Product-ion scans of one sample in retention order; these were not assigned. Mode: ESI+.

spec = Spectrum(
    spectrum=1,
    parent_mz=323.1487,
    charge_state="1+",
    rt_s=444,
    mz_values=np.array([119.0856,175.1118,199.1116,203.1070,217.1227,231.1019,245.1173,263.1263,277.1437,287.1641,291.1230,305.1376,305.1745,323.1469]),
    intensity_values=np.array([30.3,26.1,24.3,39.0,34.5,30.7,44.4,28.6,25.3,25.6,30.9,35.7,38.0,100.0])
)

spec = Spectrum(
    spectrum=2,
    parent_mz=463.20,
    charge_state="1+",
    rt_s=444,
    mz_values=np.array([107.0858,109.0650,121.1016,133.1014,135.0806,157.1015,269.1173,297.1469,385.1649,403.1742,431.1695,445.1826,447.3460,463.2033]),
    intensity_values=np.array([10.7,8.3,9.3,9.8,8.6,7.7,8.2,9.4,11.2,8.9,10.6,8.7,9.1,100.0])
)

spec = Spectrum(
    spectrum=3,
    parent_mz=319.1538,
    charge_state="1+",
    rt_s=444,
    mz_values=np.array([145.1015,157.1014,159.1171,171.1171,199.1116,213.1276,241.1225,255.1378,259.1330,273.1489,273.1846,301.1433,301.1797,319.1530]),
    intensity_values=np.array([16.1,20.6,20.5,32.2,16.3,21.0,16.5,16.5,24.9,28.3,15.2,26.8,25.9,100.0])
)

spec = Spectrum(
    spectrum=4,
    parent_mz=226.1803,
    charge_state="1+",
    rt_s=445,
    mz_values=np.array([83.0856,84.9598,95.0856,107.0857,109.0649,110.0968,138.0914,162.0074,166.1228,180.1748,198.1855,208.1416,208.1698,226.1805]),
    intensity_values=np.array([2.2,2.5,1.9,1.0,1.0,3.9,3.4,3.9,1.0,14.2,2.4,1.5,44.8,100.0])
)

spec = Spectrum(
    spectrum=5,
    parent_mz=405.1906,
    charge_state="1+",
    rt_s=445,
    mz_values=np.array([119.0856,157.1013,183.1170,229.1221,253.1235,267.1378,271.1328,281.1528,309.1483,327.1595,341.1762,373.1686,387.1797,405.1910]),
    intensity_values=np.array([13.1,14.1,15.9,14.0,15.2,15.6,14.5,15.2,16.7,18.9,14.6,16.4,27.9,100.0])
)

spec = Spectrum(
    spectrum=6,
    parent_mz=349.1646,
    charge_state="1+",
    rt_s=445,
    mz_values=np.array([159.1170,197.1327,229.1226,243.1379,257.1538,271.1329,285.1480,285.1845,289.1439,303.1584,317.1377,331.1534,331.1907,349.1635]),
    intensity_values=np.array([15.3,16.3,19.5,22.8,16.9,22.8,17.4,15.2,15.7,24.5,17.9,29.5,16.0,100.0])
)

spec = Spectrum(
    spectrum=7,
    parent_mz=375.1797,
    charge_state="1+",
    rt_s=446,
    mz_values=np.array([145.1015,157.1010,171.1157,199.1132,269.1539,283.1321,297.1481,311.1635,315.1585,329.1750,339.1591,343.1549,357.1698,375.1794]),
    intensity_values=np.array([9.6,9.1,8.7,8.5,10.7,9.9,12.9,10.9,9.9,17.1,10.5,10.3,21.1,100.0])
)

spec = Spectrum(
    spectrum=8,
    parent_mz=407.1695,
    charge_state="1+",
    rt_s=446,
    mz_values=np.array([119.0857,161.0964,225.1286,229.1231,271.1327,285.1480,299.1273,317.1379,331.1540,345.1701,349.1646,359.1492,377.1588,391.1732]),
    intensity_values=np.array([60.0,58.3,57.8,65.3,100.0,64.6,62.9,58.8,87.7,67.1,56.6,65.6,66.8,63.7])
)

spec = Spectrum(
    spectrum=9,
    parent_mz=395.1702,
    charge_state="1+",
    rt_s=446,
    mz_values=np.array([145.1014,211.1120,229.1219,257.1173,275.1284,285.1142,285.1498,299.1283,317.1394,335.1491,345.1343,363.1449,377.1569,395.1700]),
    intensity_values=np.array([11.3,12.3,11.3,16.8,11.9,12.5,11.6,15.1,20.8,13.5,13.7,18.6,13.1,100.0])
)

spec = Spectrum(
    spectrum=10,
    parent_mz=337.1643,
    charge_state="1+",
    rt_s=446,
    mz_values=np.array([171.1167,199.1119,213.1278,217.1225,231.1377,235.1331,245.1539,259.1328,273.1488,287.1276,291.1591,305.1376,319.1536,337.1629]),
    intensity_values=np.array([26.3,28.9,27.8,31.3,33.5,39.4,25.7,41.4,29.8,27.8,26.5,24.9,44.8,100.0])
)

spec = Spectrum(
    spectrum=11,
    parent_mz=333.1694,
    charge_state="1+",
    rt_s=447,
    mz_values=np.array([145.1013,157.1011,171.1171,185.1328,227.1078,227.1440,241.1226,255.1381,269.1536,273.1488,287.1641,315.1585,315.1963,333.1687]),
    intensity_values=np.array([24.7,21.7,24.2,20.2,17.9,26.3,18.8,32.1,33.6,27.2,41.9,44.4,20.9,100.0])
)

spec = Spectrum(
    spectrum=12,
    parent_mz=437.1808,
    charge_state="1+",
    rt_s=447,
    mz_values=np.array([93.0700,107.0858,135.0808,239.1081,257.1183,271.1335,281.1538,299.1281,313.1443,341.1382,359.1494,359.1876,405.1476,437.1808]),
    intensity_values=np.array([10.3,11.8,13.3,10.5,9.9,10.1,10.5,13.1,10.9,10.4,12.8,10.2,12.4,100.0])
)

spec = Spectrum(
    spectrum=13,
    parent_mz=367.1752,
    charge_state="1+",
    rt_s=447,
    mz_values=np.array([173.0965,187.1121,201.1276,229.1227,243.1385,271.1328,275.1273,289.1436,303.1588,307.1538,317.1389,335.1500,349.1638,367.1740]),
    intensity_values=np.array([18.5,18.6,20.2,23.9,25.0,24.5,18.3,30.0,24.4,24.0,24.5,24.5,21.1,100.0])
)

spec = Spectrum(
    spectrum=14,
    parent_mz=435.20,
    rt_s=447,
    mz_values=np.array([95.0855,109.0652,157.1011,183.1172,199.1119,225.1287,265.1221,283.1330,297.1478,311.1636,339.1595,357.1705,389.1993,417.1938]),
    intensity_values=np.array([78.2,80.3,78.3,77.8,69.5,70.7,74.1,92.6,88.8,97.7,100.0,90.6,77.9,83.0])
)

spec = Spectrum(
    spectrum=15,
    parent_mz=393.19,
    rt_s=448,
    mz_values=np.array([157.1011,227.1077,241.1226,255.1387,269.1531,297.1482,315.1586,329.1751,333.1680,343.1545,357.1700,361.1660,375.1809,393.1915]),
    intensity_values=np.array([23.2,25.6,26.4,31.9,27.4,32.4,41.3,24.2,23.2,25.6,26.2,25.5,49.4,100.0])
)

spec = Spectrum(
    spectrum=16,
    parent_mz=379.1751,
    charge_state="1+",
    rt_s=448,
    mz_values=np.array([119.0857,199.1119,227.1069,241.1226,255.1384,259.1326,273.1485,283.1327,301.1429,315.1586,333.1696,347.1484,361.1647,379.1744]),
    intensity_values=np.array([19.0,20.3,23.5,25.6,24.5,19.8,20.1,22.3,37.7,25.9,22.4,26.0,29.8,100.0])
)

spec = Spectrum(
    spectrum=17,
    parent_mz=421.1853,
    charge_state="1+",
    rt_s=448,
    mz_values=np.array([227.1076,241.1237,255.1391,283.1326,297.1478,301.1434,315.1593,325.1431,343.1539,371.1476,375.1809,389.1605,403.1700,421.1844]),
    intensity_values=np.array([10.2,10.6,12.0,10.0,10.2,9.2,9.3,12.6,13.9,11.6,9.4,13.1,12.6,100.0])
)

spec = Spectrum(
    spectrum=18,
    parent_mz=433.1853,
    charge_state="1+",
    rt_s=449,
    mz_values=np.array([105.0701,109.0648,119.0858,145.1014,187.1122,295.1323,295.1692,355.1544,383.1487,397.2024,401.1578,415.1736,415.2141,433.1838]),
    intensity_values=np.array([8.9,8.9,9.6,8.0,7.2,7.9,8.3,13.5,8.1,8.8,11.8,9.2,7.7,100.0])
)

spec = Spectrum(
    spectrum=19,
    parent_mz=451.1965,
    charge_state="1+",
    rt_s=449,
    mz_values=np.array([95.0496,105.0706,119.0864,135.0811,157.1024,173.0968,227.1083,295.1338,295.1695,313.1440,327.1592,373.1648,419.1732,447.3479]),
    intensity_values=np.array([70.9,79.8,67.2,71.1,71.0,67.4,67.8,86.6,70.1,93.9,85.3,73.6,98.8,100.0])
)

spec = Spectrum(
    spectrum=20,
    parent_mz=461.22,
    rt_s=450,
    mz_values=np.array([95.0493,95.0856,105.0700,107.0857,119.0858,133.1010,135.0806,145.1015,173.0963,189.0911,425.1964,443.2091,447.3475,461.2249]),
    intensity_values=np.array([26.2,22.7,23.1,25.5,24.8,24.1,23.6,25.7,36.0,27.1,26.2,37.2,28.5,100.0])
)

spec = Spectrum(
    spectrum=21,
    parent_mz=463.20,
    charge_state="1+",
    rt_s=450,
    mz_values=np.array([93.0700,95.0492,107.0858,109.0649,119.0857,135.0809,161.0964,237.1278,367.1912,385.1648,431.1732,445.1837,447.3470,463.2021]),
    intensity_values=np.array([8.1,9.1,13.6,11.4,11.3,9.0,9.8,8.1,8.9,12.2,9.6,10.5,9.7,100.0])
)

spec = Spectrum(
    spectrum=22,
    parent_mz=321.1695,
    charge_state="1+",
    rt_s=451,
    mz_values=np.array([159.1170,171.1169,173.0965,187.1120,197.1330,215.1070,215.1432,229.1223,243.1378,257.1532,261.1483,275.1643,303.1588,321.1691]),
    intensity_values=np.array([20.7,22.8,25.0,21.0,20.1,26.0,27.0,21.5,32.7,26.1,23.5,36.2,43.2,100.0])
)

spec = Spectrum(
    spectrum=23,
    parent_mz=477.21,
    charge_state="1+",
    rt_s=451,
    mz_values=np.array([81.0702,95.0859,107.0859,109.0651,109.1014,119.0860,133.1013,215.1068,297.1477,339.1598,399.1809,427.1765,447.3473,477.2162]),
    intensity_values=np.array([14.4,16.3,16.8,14.8,13.9,13.9,19.2,13.3,13.3,13.9,14.1,19.9,18.3,100.0])
)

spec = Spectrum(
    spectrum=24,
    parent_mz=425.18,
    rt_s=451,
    mz_values=np.array([109.0650,119.0858,171.1169,203.1066,227.1067,241.1225,269.1174,287.1270,315.1224,329.1388,329.1751,347.1512,393.1521,425.1861]),
    intensity_values=np.array([24.4,21.9,22.9,23.9,33.3,23.9,23.8,33.3,25.2,24.5,23.7,27.3,31.0,100.0])
)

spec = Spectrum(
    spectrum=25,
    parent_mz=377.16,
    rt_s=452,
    mz_values=np.array([157.1015,215.1078,271.1332,299.1277,299.1643,313.1797,317.1382,331.1905,341.1754,345.1324,345.1719,359.1465,359.1864,377.1579]),
    intensity_values=np.array([11.2,10.6,11.6,12.1,13.6,13.9,10.9,13.4,12.3,10.8,10.1,11.2,18.4,100.0])
)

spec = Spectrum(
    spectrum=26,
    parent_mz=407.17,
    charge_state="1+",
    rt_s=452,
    mz_values=np.array([107.0856,241.1226,287.1279,301.1429,329.1384,329.1692,343.1908,347.1499,357.1316,371.1852,375.1400,389.1530,389.2033,407.1683]),
    intensity_values=np.array([12.2,13.8,11.4,10.5,12.7,13.3,13.0,11.3,10.9,10.9,13.8,13.4,11.1,100.0])
)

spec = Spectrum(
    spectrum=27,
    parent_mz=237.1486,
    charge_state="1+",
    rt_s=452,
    mz_values=np.array([93.0700,113.0598,123.0805,124.0884,125.0962,135.1168,145.1011,159.1170,163.1119,177.1275,187.1121,205.1226,219.1384,237.1487]),
    intensity_values=np.array([7.1,8.5,39.2,8.1,19.6,7.4,9.9,7.8,6.4,16.1,6.1,8.5,11.1,100.0])
)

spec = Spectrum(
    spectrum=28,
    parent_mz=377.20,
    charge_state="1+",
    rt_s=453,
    mz_values=np.array([225.1272,257.1530,271.1332,271.1673,285.1483,299.1276,299.1634,313.1799,317.1388,331.1537,345.1322,359.1493,359.1869,377.1962]),
    intensity_values=np.array([34.6,31.9,36.0,31.8,31.5,33.8,33.2,34.0,41.0,39.1,41.1,42.1,46.1,100.0])
)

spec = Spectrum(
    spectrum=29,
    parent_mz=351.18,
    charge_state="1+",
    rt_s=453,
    mz_values=np.array([133.1012,145.1012,171.1169,185.1325,245.1539,259.1331,273.1486,287.1642,291.1594,305.1747,315.1588,319.1538,333.1698,351.1806]),
    intensity_values=np.array([37.5,37.0,46.4,37.9,46.5,45.1,60.9,58.4,37.9,47.3,40.1,44.2,75.3,100.0])
)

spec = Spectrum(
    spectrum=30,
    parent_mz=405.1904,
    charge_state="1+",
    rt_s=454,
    mz_values=np.array([109.0646,145.1010,225.1284,267.1382,281.1531,309.1483,313.1430,327.1590,341.1758,345.1707,359.1874,373.1221,387.1800,405.1903]),
    intensity_values=np.array([14.1,12.6,14.0,12.6,15.1,12.6,13.3,22.6,20.8,13.6,16.5,17.4,20.4,100.0])
)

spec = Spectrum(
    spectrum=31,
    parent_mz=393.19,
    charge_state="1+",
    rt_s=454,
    mz_values=np.array([227.1073,241.1222,255.1380,269.1525,273.1483,283.1324,297.1480,301.1436,315.1587,329.1742,347.1861,361.1646,375.1800,393.1913]),
    intensity_values=np.array([26.8,33.1,37.9,28.6,28.8,32.0,29.4,25.7,44.5,26.9,31.5,36.9,41.2,100.0])
)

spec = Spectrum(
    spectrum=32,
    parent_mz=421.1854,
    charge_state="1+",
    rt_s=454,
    mz_values=np.array([121.1012,133.1013,171.1167,185.0967,283.1326,283.1686,297.1480,325.1442,343.1545,361.1654,385.2022,389.1606,403.1693,421.1839]),
    intensity_values=np.array([10.1,10.7,12.2,10.3,16.1,10.5,10.4,11.4,17.4,10.3,10.2,18.3,18.8,100.0])
)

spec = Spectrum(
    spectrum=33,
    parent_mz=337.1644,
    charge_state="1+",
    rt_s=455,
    mz_values=np.array([171.1169,199.1119,213.1270,217.1226,231.1380,241.1231,245.1181,245.1535,259.1328,273.1485,291.1592,301.1426,319.1543,337.1631]),
    intensity_values=np.array([35.2,34.5,37.7,50.9,56.6,32.4,35.1,33.7,54.6,40.8,36.1,35.4,60.3,100.0])
)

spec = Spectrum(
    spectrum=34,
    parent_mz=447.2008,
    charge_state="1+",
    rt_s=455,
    mz_values=np.array([81.0702,83.0494,93.0700,107.0855,135.0805,145.1012,157.1015,173.0959,187.1120,237.1281,309.1474,327.1584,415.1762,429.1907]),
    intensity_values=np.array([64.0,62.7,53.1,100.0,58.3,61.1,57.2,78.1,59.4,53.6,81.2,63.1,68.5,81.3])
)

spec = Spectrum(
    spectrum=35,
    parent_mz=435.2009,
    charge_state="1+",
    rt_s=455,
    mz_values=np.array([81.0700,107.0857,149.0964,171.1175,177.0912,269.1543,311.1638,339.1591,357.1701,385.1635,399.1792,403.1794,417.1891,435.2042]),
    intensity_values=np.array([14.2,14.6,14.1,13.8,14.9,16.2,15.8,17.7,18.7,19.7,13.9,17.9,24.3,100.0])
)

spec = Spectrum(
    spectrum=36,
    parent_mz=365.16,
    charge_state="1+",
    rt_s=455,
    mz_values=np.array([171.1170,199.1117,227.1065,259.1689,269.1534,273.1138,287.1273,287.1637,301.1796,305.1376,329.1750,333.1328,347.1854,365.1580]),
    intensity_values=np.array([19.8,17.5,17.7,18.3,17.7,16.7,21.7,19.6,21.8,17.6,17.1,17.0,30.0,100.0])
)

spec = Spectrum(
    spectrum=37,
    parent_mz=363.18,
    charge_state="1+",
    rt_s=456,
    mz_values=np.array([183.1167,211.1122,239.1434,243.1379,257.1541,271.1331,285.1486,299.1641,303.1590,317.1749,327.1589,331.1544,345.1701,363.1800]),
    intensity_values=np.array([23.7,20.8,22.7,24.2,31.7,22.1,39.6,29.5,23.7,32.8,24.9,23.5,46.8,100.0])
)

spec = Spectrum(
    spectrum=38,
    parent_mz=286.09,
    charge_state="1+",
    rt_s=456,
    mz_values=np.array([182.0497,194.0496,209.0812,248.0971,250.1122,269.1383,286.0930]),
    intensity_values=np.array([11.5,55.4,2.2,2.0,100.0,2.3,6.5])
)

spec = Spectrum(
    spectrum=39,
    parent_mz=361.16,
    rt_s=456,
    mz_values=np.array([109.0647,157.1012,237.1280,241.1221,255.1383,283.1328,297.1480,297.1846,301.1427,315.1591,329.1379,343.1535,343.1901,361.1635]),
    intensity_values=np.array([9.8,8.7,12.3,9.3,10.8,11.5,12.5,9.3,9.5,15.9,9.2,15.1,13.6,100.0])
)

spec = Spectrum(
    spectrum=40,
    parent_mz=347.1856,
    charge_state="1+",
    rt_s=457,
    mz_values=np.array([107.0856,171.1171,227.1430,241.1218,269.1538,283.1687,287.1281,287.1645,301.1795,311.1635,315.1189,329.1380,329.1746,347.1855]),
    intensity_values=np.array([18.4,18.5,18.5,18.5,24.6,27.0,19.0,18.9,30.8,18.7,27.4,22.5,41.3,100.0])
)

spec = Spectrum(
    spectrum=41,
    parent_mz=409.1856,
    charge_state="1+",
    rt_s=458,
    mz_values=np.array([157.1013,187.1126,211.1126,225.1286,243.1385,257.1175,271.1328,285.1484,299.1275,313.1432,331.1540,359.1487,377.1599,391.1753]),
    intensity_values=np.array([73.6,68.7,66.2,73.9,77.7,76.0,81.7,85.8,83.2,74.2,89.3,92.3,100.0,89.4])
)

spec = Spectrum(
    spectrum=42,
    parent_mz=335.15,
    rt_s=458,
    mz_values=np.array([143.1180,159.1170,187.1119,215.1073,229.1225,243.1377,257.1174,257.1533,271.1692,289.1795,299.1640,317.1378,317.1751,335.1469]),
    intensity_values=np.array([29.4,19.6,23.1,21.9,22.4,17.6,20.0,17.9,24.2,18.1,17.4,21.5,31.1,100.0])
)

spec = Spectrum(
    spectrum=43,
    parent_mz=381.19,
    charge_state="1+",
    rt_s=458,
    mz_values=np.array([157.1015,173.0960,215.1069,243.1017,243.1387,257.1546,285.1483,289.1069,289.1438,303.1587,331.1544,349.1658,363.1808,381.1914]),
    intensity_values=np.array([51.4,49.3,51.1,49.2,59.9,56.4,85.4,50.1,49.8,85.4,68.0,56.7,83.8,100.0])
)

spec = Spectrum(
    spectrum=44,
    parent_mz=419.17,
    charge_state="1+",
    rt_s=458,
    mz_values=np.array([109.0649,119.0856,157.1015,295.1683,323.1640,341.1747,355.1917,369.1716,383.1858,387.1411,387.1808,401.1509,401.1989,419.1676]),
    intensity_values=np.array([8.1,7.9,7.5,8.8,7.2,8.0,7.6,7.6,7.7,8.1,7.9,9.1,11.9,100.0])
)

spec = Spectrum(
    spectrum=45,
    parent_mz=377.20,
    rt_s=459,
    mz_values=np.array([145.1017,183.1168,211.1113,253.1225,271.1687,285.1484,299.1277,299.1642,313.1792,317.1388,341.1752,345.1708,359.1855,377.1967]),
    intensity_values=np.array([31.7,34.4,37.6,32.9,33.0,35.5,44.8,35.2,37.5,31.5,40.7,36.1,59.4,100.0])
)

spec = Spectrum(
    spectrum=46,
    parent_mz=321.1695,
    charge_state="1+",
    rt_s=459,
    mz_values=np.array([159.1174,173.0965,173.1326,187.1119,201.0906,201.1273,215.1435,243.1384,257.1535,261.1475,275.1639,285.1481,303.1586,321.1684]),
    intensity_values=np.array([19.8,17.4,18.2,19.0,19.8,17.7,17.5,21.9,23.6,19.0,23.5,19.0,35.2,100.0])
)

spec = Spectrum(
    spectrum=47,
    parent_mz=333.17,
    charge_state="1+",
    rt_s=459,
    mz_values=np.array([157.1013,171.1169,185.1332,199.1120,213.1279,227.1074,227.1429,255.1380,269.1532,273.1485,287.1641,315.1587,315.1958,333.1690]),
    intensity_values=np.array([23.7,27.7,20.0,20.4,27.6,21.1,24.2,29.8,26.4,39.3,42.1,48.9,19.3,100.0])
)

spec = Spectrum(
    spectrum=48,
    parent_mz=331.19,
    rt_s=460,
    mz_values=np.array([157.1013,171.1178,183.1168,197.1330,211.1128,225.1281,243.1385,271.1330,271.1677,285.1527,285.1830,313.1427,313.1802,331.1891]),
    intensity_values=np.array([8.5,8.8,10.1,7.8,8.7,9.5,8.6,10.6,9.5,10.8,11.7,10.0,20.2,100.0])
)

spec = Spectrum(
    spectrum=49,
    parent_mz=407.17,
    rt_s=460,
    mz_values=np.array([241.1224,255.1015,269.1530,283.1321,311.1639,315.1580,329.1381,329.1750,357.1708,371.1852,375.1381,375.1801,389.2000,407.1682]),
    intensity_values=np.array([10.6,9.4,11.1,10.1,9.2,11.1,9.3,11.7,10.0,9.4,12.4,9.2,14.6,100.0])
)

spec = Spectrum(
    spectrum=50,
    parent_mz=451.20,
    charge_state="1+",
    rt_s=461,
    mz_values=np.array([107.0855,109.0650,119.0856,135.0806,215.1071,253.1230,309.1482,313.1429,327.1594,341.1396,373.1660,419.1680,447.3477,451.2041]),
    intensity_values=np.array([11.7,11.9,15.2,11.9,13.1,13.2,12.1,11.6,11.3,11.8,12.0,16.6,12.4,100.0])
)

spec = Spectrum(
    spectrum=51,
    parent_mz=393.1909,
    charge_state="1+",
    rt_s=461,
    mz_values=np.array([119.0856,171.1169,213.1274,241.1232,255.1382,269.1537,287.1636,297.1479,315.1586,329.1748,333.1703,361.1646,375.1805,393.1917]),
    intensity_values=np.array([26.0,24.9,22.6,24.1,28.7,29.1,21.8,26.7,37.2,25.1,23.9,27.9,34.5,100.0])
)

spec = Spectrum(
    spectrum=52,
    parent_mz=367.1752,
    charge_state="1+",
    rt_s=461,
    mz_values=np.array([119.0855,187.1117,201.1275,215.1063,229.1223,243.1387,257.1172,271.1327,289.1435,307.1543,317.1381,335.1490,349.1631,367.1740]),
    intensity_values=np.array([30.0,35.9,30.4,37.8,50.6,32.9,41.9,40.1,50.9,34.3,40.8,40.8,29.9,100.0])
)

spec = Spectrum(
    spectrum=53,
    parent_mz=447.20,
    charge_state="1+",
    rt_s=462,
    mz_values=np.array([95.0491,109.0649,119.0854,121.0648,121.1014,157.1016,159.0810,187.1116,267.1380,281.1530,323.1644,351.1595,369.1715,429.1875]),
    intensity_values=np.array([62.9,52.3,60.7,58.1,51.0,53.1,59.7,64.7,51.2,61.1,51.2,61.2,65.9,100.0])
)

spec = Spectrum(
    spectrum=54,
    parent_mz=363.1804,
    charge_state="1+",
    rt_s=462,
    mz_values=np.array([145.1013,171.1174,183.1168,211.1120,243.1387,257.1537,271.1690,285.1487,299.1638,303.1590,317.1752,327.1588,345.1700,363.1800]),
    intensity_values=np.array([21.2,20.8,20.3,20.3,25.4,23.8,22.0,40.0,37.8,29.9,26.8,25.2,48.6,100.0])
)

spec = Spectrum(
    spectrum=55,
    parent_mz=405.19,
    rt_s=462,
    mz_values=np.array([109.0651,119.0858,133.1012,173.0965,267.1388,281.1537,299.1637,313.1432,327.1595,359.1860,369.1669,373.1660,387.1785,405.1901]),
    intensity_values=np.array([8.4,7.7,7.6,8.1,9.1,11.1,7.9,9.3,15.2,9.6,10.1,8.1,12.9,100.0])
)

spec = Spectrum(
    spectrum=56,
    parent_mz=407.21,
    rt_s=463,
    mz_values=np.array([147.0808,199.1117,241.1226,269.1183,283.1323,301.1429,311.1641,329.1389,329.1706,357.1699,375.1391,389.1543,389.1987,407.2068]),
    intensity_values=np.array([39.2,48.5,41.7,49.8,38.5,44.2,45.2,43.5,42.1,47.0,64.5,43.4,46.0,100.0])
)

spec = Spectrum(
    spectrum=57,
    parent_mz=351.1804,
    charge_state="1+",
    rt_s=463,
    mz_values=np.array([157.1015,185.1327,213.1270,227.1432,245.1535,255.1381,273.1487,287.1640,291.1587,301.1428,305.1745,315.1585,333.1696,351.1801]),
    intensity_values=np.array([32.4,38.9,37.0,32.6,38.0,36.9,54.2,41.5,32.2,34.9,47.9,40.2,55.8,100.0])
)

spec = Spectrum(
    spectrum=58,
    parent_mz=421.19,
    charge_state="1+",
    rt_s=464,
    mz_values=np.array([95.0856,119.0858,133.1014,157.1014,269.1533,283.1336,297.1481,315.1579,325.1803,343.1544,361.1640,371.1461,389.1591,403.1695]),
    intensity_values=np.array([59.7,65.7,57.9,58.9,63.5,73.7,72.1,60.3,64.9,100.0,70.5,67.3,91.6,91.8])
)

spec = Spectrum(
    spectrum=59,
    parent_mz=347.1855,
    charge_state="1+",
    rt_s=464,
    mz_values=np.array([171.1178,185.1331,199.1119,227.1434,241.1224,255.1386,269.1546,283.1691,287.1286,287.1644,301.1797,311.1633,329.1747,347.1857]),
    intensity_values=np.array([17.4,16.2,18.9,17.0,20.4,17.7,28.8,27.8,17.5,23.3,28.3,16.3,41.3,100.0])
)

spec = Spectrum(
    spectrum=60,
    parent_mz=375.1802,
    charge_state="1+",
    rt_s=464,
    mz_values=np.array([107.0858,183.1170,199.1121,209.1328,255.1374,269.1533,283.1696,297.1481,311.1645,315.1589,329.1749,343.1555,357.1699,375.1798]),
    intensity_values=np.array([8.7,9.5,8.3,8.4,8.4,11.3,9.5,12.0,10.6,12.7,11.2,8.6,23.1,100.0])
)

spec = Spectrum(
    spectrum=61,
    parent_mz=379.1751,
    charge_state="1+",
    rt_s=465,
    mz_values=np.array([171.1170,213.1274,241.1232,255.1379,259.1335,269.1187,283.1329,287.1279,301.1426,319.1536,329.1384,347.1492,361.1629,379.1742]),
    intensity_values=np.array([20.4,19.0,21.8,23.3,19.3,16.1,18.1,19.5,28.6,19.4,22.6,19.0,25.4,100.0])
)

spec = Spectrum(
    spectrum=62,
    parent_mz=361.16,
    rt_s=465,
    mz_values=np.array([199.1113,227.1074,241.1219,255.1375,269.1533,283.1323,283.1635,297.1484,297.1844,301.1432,315.1586,343.1536,343.1913,361.1633]),
    intensity_values=np.array([10.5,10.0,13.4,12.9,14.0,14.4,11.6,15.7,12.5,16.8,13.5,15.2,17.2,100.0])
)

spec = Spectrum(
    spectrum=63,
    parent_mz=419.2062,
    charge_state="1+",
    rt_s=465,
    mz_values=np.array([93.0701,109.0650,133.1015,157.1016,171.1170,253.1225,313.1439,323.1645,341.1388,341.1765,373.2012,387.1420,401.1964,419.2098]),
    intensity_values=np.array([16.8,17.9,21.1,18.6,20.7,19.7,17.2,17.1,18.7,19.3,23.1,21.9,30.1,100.0])
)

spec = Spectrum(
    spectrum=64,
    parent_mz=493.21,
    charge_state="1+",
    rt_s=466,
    mz_values=np.array([95.0491,95.0856,107.0858,109.0649,145.1010,147.1171,157.1015,159.0803,159.1167,213.0915,215.1074,447.3467,461.1838,493.2082]),
    intensity_values=np.array([9.3,10.2,9.7,14.2,8.9,5.7,10.5,9.4,9.3,5.8,9.8,11.7,12.8,100.0])
)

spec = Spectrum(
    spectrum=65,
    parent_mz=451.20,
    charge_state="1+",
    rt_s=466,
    mz_values=np.array([93.0700,109.0650,135.0806,177.0914,253.1224,295.1338,313.1435,327.1583,341.1389,355.1543,419.1693,433.1826,447.3474,451.2023]),
    intensity_values=np.array([9.8,11.3,9.9,11.1,10.4,13.5,13.4,11.4,9.5,9.8,16.0,12.6,12.4,100.0])
)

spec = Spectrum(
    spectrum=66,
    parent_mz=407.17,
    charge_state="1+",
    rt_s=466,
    mz_values=np.array([107.0855,227.1064,241.1227,269.1171,269.1517,283.1691,287.1279,311.1636,315.1271,329.1379,329.1750,375.1398,389.1988,407.1681]),
    intensity_values=np.array([9.6,9.4,12.8,10.5,9.5,9.5,10.0,10.1,9.0,11.8,11.4,11.5,13.6,100.0])
)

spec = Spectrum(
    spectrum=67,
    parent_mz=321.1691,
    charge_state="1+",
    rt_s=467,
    mz_values=np.array([145.1012,159.1171,173.0967,173.1325,201.0915,215.1074,215.1435,243.1377,257.1537,261.1487,275.1640,285.1484,303.1588,321.1679]),
    intensity_values=np.array([11.4,11.0,12.3,10.6,14.4,13.4,14.3,15.5,13.7,15.3,12.8,11.3,24.4,100.0])
)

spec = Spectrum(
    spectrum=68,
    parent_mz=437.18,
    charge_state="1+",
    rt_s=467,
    mz_values=np.array([109.0651,119.0851,133.1004,145.1008,211.1109,239.1055,257.1161,281.1509,299.1256,313.1408,341.1737,359.1851,405.1497,437.1757]),
    intensity_values=np.array([10.2,8.7,8.8,9.1,10.0,8.7,8.4,9.9,8.7,8.6,9.4,8.9,11.7,100.0])
)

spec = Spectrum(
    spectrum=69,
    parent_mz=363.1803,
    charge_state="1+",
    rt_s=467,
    mz_values=np.array([119.0857,157.1011,171.1169,243.1385,257.1536,271.1334,271.1681,285.1485,299.1635,303.1593,317.1750,327.1596,345.1703,363.1798]),
    intensity_values=np.array([22.4,21.0,22.2,30.3,27.7,21.4,28.0,35.0,31.7,27.6,35.3,25.2,49.8,100.0])
)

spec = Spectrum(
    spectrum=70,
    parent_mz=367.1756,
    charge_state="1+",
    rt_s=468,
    mz_values=np.array([173.0964,201.0910,215.1079,229.1227,243.1383,247.1329,257.1168,271.1327,275.1273,289.1433,307.1544,317.1384,321.1699,335.1486]),
    intensity_values=np.array([62.1,60.8,85.3,82.6,88.2,69.1,64.6,87.2,69.9,100.0,66.3,72.9,62.6,81.7])
)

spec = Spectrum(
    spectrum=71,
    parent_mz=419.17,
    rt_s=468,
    mz_values=np.array([107.0853,211.1124,253.1224,267.1382,281.1538,313.1793,341.1386,341.1755,355.1912,373.2036,383.1853,387.1372,401.1978,419.1678]),
    intensity_values=np.array([8.3,7.0,6.8,6.7,7.3,7.4,7.0,7.4,7.9,8.2,8.0,8.1,11.6,100.0])
)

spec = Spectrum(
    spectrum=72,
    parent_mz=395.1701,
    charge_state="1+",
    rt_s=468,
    mz_values=np.array([171.1172,215.1079,229.1226,257.1169,271.1331,285.1481,299.1275,299.1641,303.1219,317.1379,317.1749,345.1713,363.1414,395.1685]),
    intensity_values=np.array([17.8,17.2,21.9,20.8,21.4,21.3,17.3,22.0,18.2,22.8,20.1,18.5,40.5,100.0])
)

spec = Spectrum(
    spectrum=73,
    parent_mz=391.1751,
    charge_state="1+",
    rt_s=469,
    mz_values=np.array([149.0236,167.0342,171.1167,267.1380,271.1331,285.1481,299.1280,313.1433,331.1538,345.1704,359.1488,373.1629,373.2019,391.1741]),
    intensity_values=np.array([96.9,11.7,9.9,8.2,9.5,11.4,8.1,15.2,12.9,11.5,11.5,16.1,10.7,100.0])
)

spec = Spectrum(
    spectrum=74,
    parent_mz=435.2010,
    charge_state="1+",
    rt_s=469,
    mz_values=np.array([107.0856,145.1015,171.1173,225.1281,269.1542,297.1483,311.1640,331.1883,339.1583,357.1666,385.1645,403.1784,417.1878,435.2035]),
    intensity_values=np.array([14.2,12.7,13.1,14.1,13.0,20.0,15.7,19.4,14.5,17.2,12.9,20.8,18.2,100.0])
)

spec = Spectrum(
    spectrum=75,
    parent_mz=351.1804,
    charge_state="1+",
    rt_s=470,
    mz_values=np.array([145.1013,171.1168,213.1275,227.1430,245.1541,259.1326,273.1483,287.1637,301.1429,305.1736,315.1582,319.1533,333.1695,351.1798]),
    intensity_values=np.array([31.3,39.2,34.9,32.0,35.5,30.0,46.2,46.9,30.1,34.3,32.2,37.6,53.0,100.0])
)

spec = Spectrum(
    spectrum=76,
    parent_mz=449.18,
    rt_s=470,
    mz_values=np.array([93.0701,107.0857,109.0651,119.0857,145.1015,163.0753,173.0962,187.1112,311.1640,339.1594,371.1860,417.1553,431.2091,447.3469]),
    intensity_values=np.array([64.6,60.8,61.2,73.5,73.8,63.0,63.1,61.8,73.3,66.9,80.8,83.2,100.0,71.8])
)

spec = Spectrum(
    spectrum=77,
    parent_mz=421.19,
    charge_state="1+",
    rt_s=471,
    mz_values=np.array([145.1013,173.0962,255.1381,265.1216,283.1331,297.1482,325.1797,343.1553,343.1906,371.1472,389.1583,403.1680,403.2132,421.1838]),
    intensity_values=np.array([9.1,9.2,9.1,8.8,9.0,10.2,10.0,11.8,10.3,10.6,12.0,11.6,9.0,100.0])
)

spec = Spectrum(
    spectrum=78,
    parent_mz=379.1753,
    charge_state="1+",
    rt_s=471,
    mz_values=np.array([145.1014,157.1017,171.1172,199.1114,213.1273,241.1233,259.1324,273.1487,301.1433,315.1592,319.1545,347.1499,361.1647,379.1739]),
    intensity_values=np.array([13.5,12.3,13.9,14.0,15.3,18.2,13.0,12.9,25.6,13.9,15.1,15.6,17.7,100.0])
)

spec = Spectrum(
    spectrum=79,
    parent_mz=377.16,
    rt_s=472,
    mz_values=np.array([157.1013,171.1169,225.1277,271.1328,285.1481,299.1270,299.1636,313.1794,317.1388,331.1903,341.1754,345.1704,359.1860,377.1574]),
    intensity_values=np.array([9.8,10.4,10.2,10.9,12.2,9.5,15.1,11.4,9.7,9.9,9.9,10.6,17.4,100.0])
)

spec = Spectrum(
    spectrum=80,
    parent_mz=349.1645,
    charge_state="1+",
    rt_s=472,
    mz_values=np.array([183.1170,185.1328,211.1122,225.1276,229.1219,243.1380,257.1539,271.1326,289.1435,303.1584,317.1381,331.1531,331.1907,349.1631]),
    intensity_values=np.array([15.4,15.3,15.6,15.3,16.1,19.4,17.5,30.0,19.3,21.4,17.6,25.4,25.4,100.0])
)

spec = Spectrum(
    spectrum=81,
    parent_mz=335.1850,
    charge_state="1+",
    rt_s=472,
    mz_values=np.array([159.1166,171.1169,215.1076,229.1227,243.1383,257.1175,257.1529,271.1689,289.1434,289.1793,303.1219,317.1377,317.1748,335.1845]),
    intensity_values=np.array([36.5,38.3,42.1,42.2,42.1,44.6,50.8,44.9,41.6,41.5,35.7,78.0,85.3,100.0])
)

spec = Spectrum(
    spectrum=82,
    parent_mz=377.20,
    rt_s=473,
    mz_values=np.array([211.1128,225.1275,229.1228,257.1542,285.1485,299.1275,299.1640,313.1798,317.1748,341.1758,345.1331,345.1704,359.1861,377.1967]),
    intensity_values=np.array([32.3,32.3,35.9,30.6,41.0,35.7,50.3,36.5,33.6,30.9,33.3,52.5,51.8,100.0])
)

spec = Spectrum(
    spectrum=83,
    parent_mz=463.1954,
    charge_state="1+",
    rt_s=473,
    mz_values=np.array([83.0494,93.0700,95.0493,105.0703,107.0856,119.0854,131.0857,145.1016,325.1428,385.1636,431.1687,445.2243,447.3469,463.2002]),
    intensity_values=np.array([7.5,7.1,8.5,7.6,8.3,7.9,7.7,8.0,8.4,7.5,13.8,10.2,9.9,100.0])
)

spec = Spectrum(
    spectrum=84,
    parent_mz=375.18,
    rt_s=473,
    mz_values=np.array([119.0857,157.1013,251.1429,255.1377,269.1531,283.1328,283.1685,297.1479,315.1588,329.1742,343.1525,357.1694,357.2078,375.1789]),
    intensity_values=np.array([11.0,11.4,11.1,11.6,17.5,11.5,11.3,15.0,17.7,12.6,12.9,18.9,12.0,100.0])
)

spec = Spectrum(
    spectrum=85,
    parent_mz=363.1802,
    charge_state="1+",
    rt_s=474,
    mz_values=np.array([159.1174,171.1168,197.1326,225.1278,239.1441,257.1531,271.1679,285.1483,299.1636,303.1584,317.1747,331.1543,345.1694,363.1794]),
    intensity_values=np.array([22.5,24.4,21.0,25.4,23.0,27.1,22.3,39.6,28.6,28.9,28.3,27.7,40.3,100.0])
)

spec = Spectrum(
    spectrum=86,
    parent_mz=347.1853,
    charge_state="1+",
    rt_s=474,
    mz_values=np.array([145.1013,219.0632,227.1074,227.1427,241.1227,241.1583,269.1534,283.1692,287.1639,301.1795,311.1635,315.1587,329.1748,347.1850]),
    intensity_values=np.array([18.6,27.7,19.4,20.2,22.3,19.5,23.7,25.1,19.7,25.9,18.4,20.4,44.5,100.0])
)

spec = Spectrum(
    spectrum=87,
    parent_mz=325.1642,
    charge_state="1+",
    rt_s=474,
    mz_values=np.array([83.0493,137.0599,159.1169,173.0961,187.1119,191.1064,205.1223,215.1070,219.1377,233.1175,247.1328,265.1431,293.1378,325.1660]),
    intensity_values=np.array([25.0,20.8,18.5,18.9,35.3,18.9,56.2,36.4,18.1,100.0,38.5,92.2,34.4,69.0])
)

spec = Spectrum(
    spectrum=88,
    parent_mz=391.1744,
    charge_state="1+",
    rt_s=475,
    mz_values=np.array([149.0235,167.0340,173.0961,225.1273,243.1379,271.1324,285.1485,313.1429,331.1537,345.1692,359.1489,373.1626,373.2022,391.1735]),
    intensity_values=np.array([100.0,10.1,8.9,9.0,8.4,7.8,10.1,10.7,8.4,7.8,10.0,11.5,10.0,85.4])
)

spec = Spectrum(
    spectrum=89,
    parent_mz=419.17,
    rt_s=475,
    mz_values=np.array([107.0856,109.0645,119.0856,121.1013,145.1015,157.1015,159.0807,295.1683,313.1797,341.1757,355.1912,369.1700,401.1960,419.1677]),
    intensity_values=np.array([6.4,7.9,7.2,6.4,6.7,6.6,6.9,6.8,7.7,6.8,6.7,6.5,10.5,100.0])
)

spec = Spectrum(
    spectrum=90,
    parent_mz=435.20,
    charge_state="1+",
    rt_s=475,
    mz_values=np.array([107.0856,121.1012,133.1009,135.0804,157.1015,255.1378,297.1476,311.1644,315.1591,329.1747,357.1691,385.1643,399.1406,417.1899]),
    intensity_values=np.array([82.8,70.4,70.6,84.4,78.3,69.7,87.8,79.1,76.1,75.4,97.7,78.3,74.3,100.0])
)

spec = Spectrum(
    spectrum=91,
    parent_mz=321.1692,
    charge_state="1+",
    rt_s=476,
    mz_values=np.array([107.0858,173.0966,201.0910,201.1279,215.1427,229.1215,243.1378,257.1537,261.1135,261.1482,275.1642,285.1475,303.1587,321.1682]),
    intensity_values=np.array([12.9,11.9,14.7,14.4,12.1,13.2,17.3,18.2,11.8,19.9,16.9,12.5,24.8,100.0])
)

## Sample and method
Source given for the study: environmental samples
Mass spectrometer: Q Exactive
This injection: method: C18 reverse phase, positive ESI, Q Exactive; material: seawater dissolved organic matter; extract: PPL solid-phase extraction, methanol elution; latitude and longitude as deposited: 34.85 N, 121.48 W
Project: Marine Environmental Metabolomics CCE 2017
